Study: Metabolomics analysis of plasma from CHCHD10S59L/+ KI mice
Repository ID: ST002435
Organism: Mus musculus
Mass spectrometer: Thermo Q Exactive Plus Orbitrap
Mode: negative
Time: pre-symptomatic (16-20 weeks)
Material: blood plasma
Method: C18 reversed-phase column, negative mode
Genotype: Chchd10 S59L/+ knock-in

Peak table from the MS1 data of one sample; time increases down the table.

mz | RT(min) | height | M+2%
508.110 | 10.97 | 2.8e5 | -
303.172 | 10.97 | 2.8e5 | -
309.133 | 10.97 | 2.4e5 | -
332.146 | 10.97 | 1.9e5 | -
287.151 | 10.98 | 9.3e5 | -
394.116 | 10.98 | 1.9e5 | -
201.022 | 10.98 | 6.0e5 | -
118.926 | 10.98 | 3.2e5 | -
369.229 | 10.98 | 9.7e5 | -
146.960 | 10.98 | 4.9e5 | -
207.102 | 10.99 | 2.2e5 | -
352.214 | 11.00 | 1.8e5 | -
118.926 | 11.00 | 3.8e5 | -
250.076 | 11.00 | 2.1e5 | -
280.062 | 11.00 | 1.6e5 | -
146.960 | 11.01 | 4.7e5 | -
437.217 | 11.01 | 1.9e5 | -
212.137 | 11.01 | 1.7e5 | -
373.187 | 11.02 | 1.7e5 | -
191.107 | 11.03 | 1.6e5 | -
209.154 | 11.03 | 6.0e5 | -
321.133 | 11.04 | 2.9e5 | -
273.135 | 11.04 | 1.8e5 | -
323.148 | 11.04 | 6.4e5 | -
239.129 | 11.05 | 2.4e5 | -
294.185 | 11.05 | 1.5e5 | -
272.187 | 11.05 | 9.6e5 | -
304.214 | 11.05 | 8.4e5 | -
290.198 | 11.05 | 2.9e5 | -
395.256 | 11.06 | 6.0e5 | -
392.206 | 11.06 | 5.1e5 | -
114.933 | 11.07 | 6.5e5 | -
146.960 | 11.07 | 5.8e5 | -
209.118 | 11.07 | 3.4e5 | -
325.166 | 11.07 | 2.2e5 | -
262.145 | 11.07 | 2.0e5 | -
118.926 | 11.07 | 3.4e5 | -
353.234 | 11.07 | 2.1e5 | -
210.150 | 11.09 | 2.9e5 | -
399.203 | 11.09 | 6.5e5 | -
269.140 | 11.09 | 1.9e5 | -
299.187 | 11.10 | 2.3e5 | -
367.225 | 11.10 | 5.6e5 | -
431.229 | 11.11 | 4.4e5 | -
261.026 | 11.11 | 2.4e5 | -
349.202 | 11.11 | 3.1e5 | -
255.161 | 11.11 | 2.8e5 | -
223.134 | 11.12 | 1.1e6 | -
343.213 | 11.12 | 2.3e5 | -
460.194 | 11.12 | 1.7e5 | -
363.266 | 11.13 | 3.0e5 | -
399.242 | 11.13 | 1.6e5 | -
495.218 | 11.14 | 5.1e5 | -
225.113 | 11.14 | 4.9e5 | -
309.172 | 11.14 | 2.8e5 | -
285.171 | 11.14 | 2.7e5 | -
241.106 | 11.14 | 1.9e5 | -
327.182 | 11.15 | 3.6e5 | -
191.107 | 11.15 | 2.9e5 | -
427.282 | 11.15 | 1.9e5 | -
367.261 | 11.15 | 1.7e5 | -
173.118 | 11.15 | 8.6e5 | -
387.102 | 11.16 | 3.4e5 | -
171.102 | 11.16 | 2.7e5 | -
381.085 | 11.16 | 1.8e5 | -
319.115 | 11.16 | 9.2e5 | -
214.145 | 11.16 | 7.9e5 | -
117.918 | 11.16 | 7.6e5 | -
345.229 | 11.16 | 3.4e5 | -
313.098 | 11.16 | 2.7e5 | -
357.204 | 11.16 | 2.2e5 | -
134.894 | 11.17 | 3.6e5 | -
287.187 | 11.17 | 2.5e5 | -
463.194 | 11.17 | 1.9e5 | -
373.141 | 11.17 | 1.7e5 | -
533.197 | 11.17 | 1.6e5 | -
323.148 | 11.17 | 6.8e5 | -
465.209 | 11.17 | 4.7e5 | -
554.382 | 11.17 | 2.2e5 | -
391.136 | 11.17 | 1.6e5 | -
640.328 | 11.17 | 1.6e5 | -
522.356 | 11.18 | 8.0e5 | -
309.208 | 11.19 | 7.6e5 | -
395.206 | 11.19 | 7.4e5 | -
608.302 | 11.19 | 2.7e5 | -
512.371 | 11.19 | 1.6e5 | -
227.129 | 11.19 | 4.2e5 | -
370.234 | 11.19 | 1.8e5 | -
280.062 | 11.20 | 6.7e5 | -
270.208 | 11.20 | 2.2e5 | -
258.172 | 11.21 | 2.0e5 | -
340.250 | 11.21 | 1.7e5 | -
199.043 | 11.22 | 5.1e5 | -
386.256 | 11.22 | 1.9e5 | -
483.218 | 11.22 | 6.2e5 | -
223.134 | 11.22 | 6.1e5 | -
118.926 | 11.22 | 3.6e5 | -
255.122 | 11.22 | 3.1e5 | -
342.229 | 11.22 | 2.8e5 | -
351.266 | 11.22 | 1.6e5 | -
238.145 | 11.23 | 3.8e5 | -
387.243 | 11.23 | 3.0e5 | 32
381.229 | 11.23 | 1.8e5 | -
387.193 | 11.23 | 1.6e5 | -
393.229 | 11.24 | 3.1e5 | -
329.177 | 11.24 | 2.1e5 | -
488.239 | 11.25 | 3.5e5 | -
410.222 | 11.25 | 2.6e5 | -
259.192 | 11.25 | 4.9e5 | -
317.197 | 11.25 | 1.7e5 | -
213.149 | 11.26 | 7.4e5 | -
211.134 | 11.26 | 6.7e5 | -
333.169 | 11.26 | 3.1e5 | -
326.904 | 11.26 | 1.8e5 | -
419.207 | 11.26 | 1.5e5 | -
372.240 | 11.26 | 5.1e5 | -
353.198 | 11.26 | 4.8e5 | -
117.918 | 11.27 | 8.3e5 | -
185.118 | 11.27 | 2.4e5 | -
354.229 | 11.27 | 5.6e5 | -
132.922 | 11.28 | 8.0e5 | -
283.153 | 11.29 | 7.4e5 | -
331.192 | 11.29 | 3.0e5 | -
351.141 | 11.29 | 2.8e5 | -
207.139 | 11.29 | 1.6e5 | -
345.124 | 11.29 | 1.5e5 | -
289.203 | 11.29 | 4.2e5 | -
323.187 | 11.29 | 2.4e5 | -
339.193 | 11.29 | 1.8e5 | -
231.160 | 11.29 | 1.8e5 | -
216.168 | 11.30 | 4.1e5 | -
253.145 | 11.30 | 3.6e5 | -
256.192 | 11.30 | 1.1e6 | -
227.129 | 11.30 | 6.8e5 | -
237.150 | 11.30 | 2.7e5 | -
199.134 | 11.30 | 2.3e5 | -
270.172 | 11.30 | 2.1e5 | -
307.117 | 11.32 | 1.1e6 | -
545.280 | 11.32 | 1.8e5 | 36
388.271 | 11.32 | 4.3e5 | -
375.105 | 11.32 | 3.3e5 | -
154.063 | 11.32 | 2.2e5 | -
358.261 | 11.33 | 7.3e5 | -
409.272 | 11.33 | 5.5e5 | -
280.192 | 11.33 | 1.6e5 | -
173.926 | 11.34 | 3.9e5 | -
228.161 | 11.34 | 3.5e5 | -
338.235 | 11.34 | 1.9e5 | -
190.928 | 11.34 | 4.6e5 | -
283.192 | 11.34 | 2.6e5 | -
374.256 | 11.35 | 5.9e5 | -
349.203 | 11.35 | 4.0e5 | -
325.149 | 11.35 | 2.0e5 | -
313.203 | 11.35 | 1.9e5 | -
405.151 | 11.35 | 8.4e5 | -
473.139 | 11.35 | 3.1e5 | -
399.135 | 11.35 | 2.7e5 | -
242.140 | 11.36 | 4.6e5 | -
241.145 | 11.36 | 2.9e5 | -
307.203 | 11.36 | 2.1e5 | -
309.171 | 11.37 | 8.5e5 | -
351.218 | 11.37 | 7.2e5 | -
491.122 | 11.37 | 4.4e5 | -
118.926 | 11.37 | 3.4e5 | -
376.099 | 11.37 | 2.2e5 | -
497.139 | 11.38 | 8.4e5 | -
423.135 | 11.38 | 6.4e5 | -
393.102 | 11.38 | 5.6e5 | 12
587.360 | 11.38 | 4.8e5 | -
351.135 | 11.38 | 4.3e5 | -
565.127 | 11.38 | 3.2e5 | -
609.342 | 11.38 | 3.2e5 | -
329.153 | 11.38 | 2.7e5 | 33
433.094 | 11.38 | 2.0e5 | -
438.099 | 11.38 | 1.7e5 | -
467.122 | 11.38 | 1.6e5 | -
377.159 | 11.38 | 1.5e5 | -
559.110 | 11.38 | 2.6e5 | -
367.213 | 11.38 | 4.6e5 | -
341.198 | 11.38 | 3.3e5 | -
399.203 | 11.39 | 6.3e5 | -
316.156 | 11.39 | 2.8e5 | -
359.209 | 11.39 | 2.3e5 | -
259.192 | 11.40 | 8.3e5 | -
323.224 | 11.40 | 4.6e5 | -
344.245 | 11.41 | 5.2e5 | -
118.926 | 11.41 | 3.4e5 | -
179.107 | 11.41 | 1.8e5 | -
411.287 | 11.42 | 6.3e5 | -
340.213 | 11.42 | 2.7e5 | -
285.165 | 11.42 | 1.5e5 | -
292.154 | 11.43 | 2.3e5 | -
597.325 | 11.43 | 2.4e5 | -
279.122 | 11.43 | 1.8e5 | -
394.892 | 11.43 | 1.8e5 | -
211.134 | 11.44 | 6.1e5 | -
230.986 | 11.44 | 2.3e5 | -
299.187 | 11.44 | 1.0e6 | -
594.306 | 11.44 | 3.9e5 | -
343.177 | 11.44 | 1.5e5 | -
596.322 | 11.45 | 7.1e5 | -
269.176 | 11.45 | 1.8e5 | -
664.309 | 11.45 | 1.5e5 | -
331.213 | 11.45 | 2.4e5 | -
367.175 | 11.45 | 1.5e5 | -
118.926 | 11.47 | 3.5e5 | -
354.229 | 11.47 | 2.0e5 | -
342.229 | 11.48 | 2.3e5 | -
333.130 | 11.49 | 1.1e6 | -
401.117 | 11.49 | 4.4e5 | -
327.113 | 11.49 | 4.1e5 | -
375.218 | 11.49 | 3.0e5 | -
395.101 | 11.49 | 2.4e5 | -
225.150 | 11.49 | 1.9e5 | -
347.185 | 11.50 | 5.1e5 | -
357.248 | 11.50 | 4.5e5 | -
118.926 | 11.50 | 3.7e5 | -
284.224 | 11.50 | 2.3e5 | -
469.105 | 11.50 | 2.1e5 | -
463.089 | 11.50 | 1.5e5 | -
351.180 | 11.50 | 3.3e5 | -
303.218 | 11.50 | 1.8e5 | -
270.172 | 11.51 | 1.6e5 | -
393.229 | 11.52 | 4.1e5 | -
377.234 | 11.52 | 2.2e5 | -
255.161 | 11.53 | 4.3e5 | -
118.926 | 11.54 | 3.4e5 | -
405.265 | 11.54 | 3.5e5 | -
400.207 | 11.54 | 2.6e5 | -
295.155 | 11.55 | 2.3e5 | -
267.161 | 11.56 | 9.1e5 | -
146.960 | 11.56 | 5.7e5 | -
431.230 | 11.57 | 1.7e5 | -
228.161 | 11.57 | 2.7e5 | -
416.375 | 11.57 | 2.1e5 | -
251.129 | 11.57 | 1.9e5 | -
289.143 | 11.57 | 1.5e5 | -
326.234 | 11.58 | 4.5e5 | -
373.203 | 11.58 | 2.9e5 | -
118.926 | 11.58 | 3.5e5 | -
227.165 | 11.58 | 1.0e6 | -
157.086 | 11.58 | 4.1e5 | -
352.250 | 11.58 | 2.5e5 | -
323.223 | 11.59 | 3.3e5 | -
303.218 | 11.59 | 2.4e5 | -
344.253 | 11.59 | 2.4e5 | -
337.164 | 11.59 | 2.2e5 | -
187.133 | 11.60 | 8.2e5 | -
338.196 | 11.60 | 5.1e5 | -
409.222 | 11.60 | 2.8e5 | -
201.149 | 11.60 | 4.1e5 | -
449.256 | 11.60 | 3.7e5 | -
229.181 | 11.61 | 7.8e5 | -
255.122 | 11.61 | 1.7e5 | -
118.926 | 11.61 | 3.2e5 | -
354.229 | 11.61 | 3.0e5 | -
213.149 | 11.62 | 8.3e5 | -
333.208 | 11.62 | 5.7e5 | -
281.138 | 11.62 | 1.7e5 | -
475.269 | 11.62 | 7.7e5 | -
407.281 | 11.62 | 5.9e5 | -
315.197 | 11.62 | 2.9e5 | -
543.256 | 11.62 | 2.6e5 | -
283.156 | 11.62 | 2.1e5 | -
401.196 | 11.62 | 1.7e5 | -
387.240 | 11.63 | 7.1e5 | -
132.922 | 11.63 | 7.8e5 | -
290.140 | 11.63 | 2.0e5 | -
383.245 | 11.63 | 1.6e5 | -
351.180 | 11.64 | 5.0e5 | -
342.229 | 11.64 | 3.7e5 | -
389.256 | 11.64 | 3.1e5 | 18
473.253 | 11.64 | 3.3e5 | -
541.241 | 11.64 | 1.6e5 | -
511.249 | 11.65 | 4.1e5 | -
415.274 | 11.65 | 1.7e5 | -
311.224 | 11.66 | 9.6e5 | -
118.926 | 11.66 | 3.4e5 | -
395.206 | 11.66 | 2.4e5 | -
293.213 | 11.66 | 2.4e5 | -
307.192 | 11.66 | 6.3e5 | -
237.150 | 11.66 | 1.6e5 | -
245.176 | 11.67 | 1.7e5 | -
411.238 | 11.68 | 2.7e5 | -
254.177 | 11.68 | 2.2e5 | -
477.250 | 11.68 | 1.9e5 | -
197.118 | 11.68 | 1.7e5 | -
225.150 | 11.69 | 3.3e5 | -
353.234 | 11.69 | 1.1e6 | -
343.250 | 11.70 | 1.1e6 | -
421.223 | 11.70 | 2.6e5 | -
301.166 | 11.70 | 1.7e5 | -
282.208 | 11.70 | 3.6e5 | -
273.208 | 11.71 | 6.7e5 | -
316.250 | 11.71 | 9.4e5 | -
146.960 | 11.71 | 5.7e5 | -
241.145 | 11.71 | 3.6e5 | -
357.208 | 11.71 | 2.6e5 | -
351.218 | 11.72 | 5.8e5 | -
257.049 | 11.73 | 9.0e5 | -
501.323 | 11.73 | 2.4e5 | -
157.123 | 11.73 | 1.9e5 | -
355.070 | 11.73 | 2.1e5 | -
313.203 | 11.73 | 2.0e5 | -
287.082 | 11.73 | 1.8e5 | -
251.166 | 11.73 | 1.8e5 | -
286.052 | 11.74 | 3.5e5 | -
491.045 | 11.74 | 1.7e5 | -
423.057 | 11.74 | 1.5e5 | -
499.173 | 11.74 | 5.6e5 | -
342.229 | 11.74 | 3.5e5 | -
118.926 | 11.74 | 3.4e5 | -
193.087 | 11.74 | 2.4e5 | -
517.131 | 11.74 | 1.8e5 | -
132.922 | 11.75 | 7.8e5 | -
421.156 | 11.75 | 4.0e5 | 32
511.249 | 11.75 | 5.8e5 | 9
415.274 | 11.75 | 1.7e5 | -
351.180 | 11.76 | 4.3e5 | -
315.218 | 11.76 | 2.2e5 | -
114.989 | 11.76 | 1.8e5 | -
118.926 | 11.77 | 3.0e5 | -
256.192 | 11.77 | 2.9e5 | -
339.218 | 11.77 | 4.0e5 | -
354.229 | 11.77 | 2.5e5 | -
249.150 | 11.78 | 2.8e5 | -
117.918 | 11.78 | 8.1e5 | -
365.195 | 11.78 | 5.4e5 | -
323.223 | 11.78 | 2.2e5 | -
347.146 | 11.79 | 4.3e5 | -
381.193 | 11.79 | 2.1e5 | -
415.134 | 11.79 | 2.1e5 | -
269.176 | 11.79 | 2.4e5 | -
455.275 | 11.80 | 4.4e5 | -
293.176 | 11.80 | 1.6e5 | -
360.276 | 11.81 | 1.1e6 | -
523.262 | 11.82 | 2.2e5 | -
556.327 | 11.83 | 3.3e5 | -
118.926 | 11.83 | 3.0e5 | -
146.923 | 11.83 | 1.7e5 | -
117.918 | 11.84 | 7.8e5 | -
366.266 | 11.84 | 1.5e5 | -
192.066 | 11.85 | 1.9e5 | -
118.926 | 11.87 | 2.8e5 | -
439.196 | 11.87 | 2.1e5 | -
437.292 | 11.87 | 2.8e5 | -
253.181 | 11.88 | 1.6e5 | -
355.211 | 11.89 | 6.7e5 | -
423.199 | 11.89 | 2.6e5 | -
117.918 | 11.89 | 8.2e5 | -
241.181 | 11.89 | 8.0e5 | -
284.224 | 11.89 | 1.7e5 | -
377.234 | 11.91 | 4.0e5 | 9
375.218 | 11.91 | 3.1e5 | -
501.171 | 11.91 | 2.6e5 | -
349.203 | 11.91 | 1.9e5 | -
433.183 | 11.92 | 5.7e5 | -
379.172 | 11.92 | 2.4e5 | -
311.185 | 11.92 | 6.1e5 | -
555.331 | 11.93 | 1.0e6 | 10
623.319 | 11.93 | 4.5e5 | -
118.926 | 11.93 | 3.2e5 | -
691.306 | 11.93 | 1.8e5 | -
617.302 | 11.93 | 1.6e5 | -
342.229 | 11.94 | 2.3e5 | -
580.327 | 11.94 | 9.2e5 | 7
201.149 | 11.94 | 4.7e5 | -
648.315 | 11.95 | 2.1e5 | -
379.224 | 11.95 | 1.7e5 | -
381.229 | 11.95 | 1.5e5 | -
283.153 | 11.96 | 2.7e5 | -
578.311 | 11.97 | 6.7e5 | -
353.234 | 11.97 | 3.4e5 | -
253.145 | 11.97 | 2.3e5 | -
301.239 | 11.98 | 2.8e5 | -
270.208 | 11.99 | 3.5e5 | -
250.112 | 11.99 | 1.9e5 | -
327.218 | 12.00 | 6.4e5 | -
450.287 | 12.00 | 2.6e5 | -
485.328 | 12.01 | 3.3e5 | -
515.186 | 12.01 | 3.0e5 | -
279.161 | 12.01 | 2.2e5 | -
417.229 | 12.01 | 2.0e5 | -
263.166 | 12.01 | 1.8e5 | -
441.181 | 12.01 | 1.8e5 | -
509.169 | 12.01 | 1.6e5 | -
447.199 | 12.02 | 7.6e5 | -
391.138 | 12.02 | 3.4e5 | -
307.154 | 12.02 | 2.9e5 | -
239.068 | 12.02 | 2.5e5 | -
411.287 | 12.02 | 2.1e5 | -
297.154 | 12.02 | 1.0e6 | -
132.922 | 12.02 | 8.2e5 | -
423.199 | 12.02 | 2.6e5 | -
377.195 | 12.03 | 9.5e5 | -
117.918 | 12.03 | 8.6e5 | -
209.118 | 12.03 | 1.6e5 | -
355.211 | 12.03 | 7.3e5 | -
445.183 | 12.03 | 3.2e5 | -
183.102 | 12.03 | 1.6e5 | -
